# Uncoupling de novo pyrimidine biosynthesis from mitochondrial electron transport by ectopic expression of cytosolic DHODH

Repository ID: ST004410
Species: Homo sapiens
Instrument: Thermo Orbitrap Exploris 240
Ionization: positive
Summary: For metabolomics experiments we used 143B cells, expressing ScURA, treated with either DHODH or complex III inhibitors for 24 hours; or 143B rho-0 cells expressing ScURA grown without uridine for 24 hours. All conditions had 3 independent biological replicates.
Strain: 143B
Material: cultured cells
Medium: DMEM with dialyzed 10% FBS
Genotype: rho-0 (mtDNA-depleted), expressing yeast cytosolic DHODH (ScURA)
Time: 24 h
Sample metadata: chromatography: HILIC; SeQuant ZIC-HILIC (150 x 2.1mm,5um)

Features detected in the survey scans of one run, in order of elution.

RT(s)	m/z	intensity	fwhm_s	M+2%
963	176.966	6.0e4	22	-
967	270.191	6.1e4	130	-
968	418.869	6.3e4	95	-
972	328.197	1.6e5	500	-
976	596.822	6.1e4	95	-
977	302.976	9.1e4	126	-
978	572.863	5.4e5	101	-
978	257.948	1.1e5	110	-
978	408.855	7.2e4	79	-
978	215.094	6.1e4	91	-
980	176.966	7.2e4	29	-
980	308.091	7.1e4	89	-
981	271.227	2.5e5	204	-
981	158.961	1.5e5	106	-
981	420.857	1.2e5	121	-
982	177.975	9.8e4	98	-
984	157.989	1.1e5	161	-
986	374.905	8.7e4	78	-
987	255.945	2.0e5	88	-
987	354.940	9.5e4	76	-
990	748.829	2.1e5	84	-
991	235.966	2.4e5	102	-
992	150.113	1.1e5	503	-
992	176.976	6.5e4	87	-
994	289.237	7.7e4	194	-
995	190.107	5.3e5	200	-
996	196.080	1.1e5	106	-
997	550.869	1.1e5	69	-
997	286.213	9.6e4	99	-
997	115.964	9.0e4	168	-
998	285.200	1.2e5	97	-
999	269.211	1.1e5	502	-
1000	315.942	1.3e5	92	-
1000	123.040	1.3e5	133	-
1000	191.111	6.3e4	123	-
1001	299.258	1.1e5	203	-
1001	239.967	8.8e4	106	-
1001	416.874	7.7e4	103	-
1003	290.944	8.0e4	90	-
1003	168.069	6.4e4	21	-
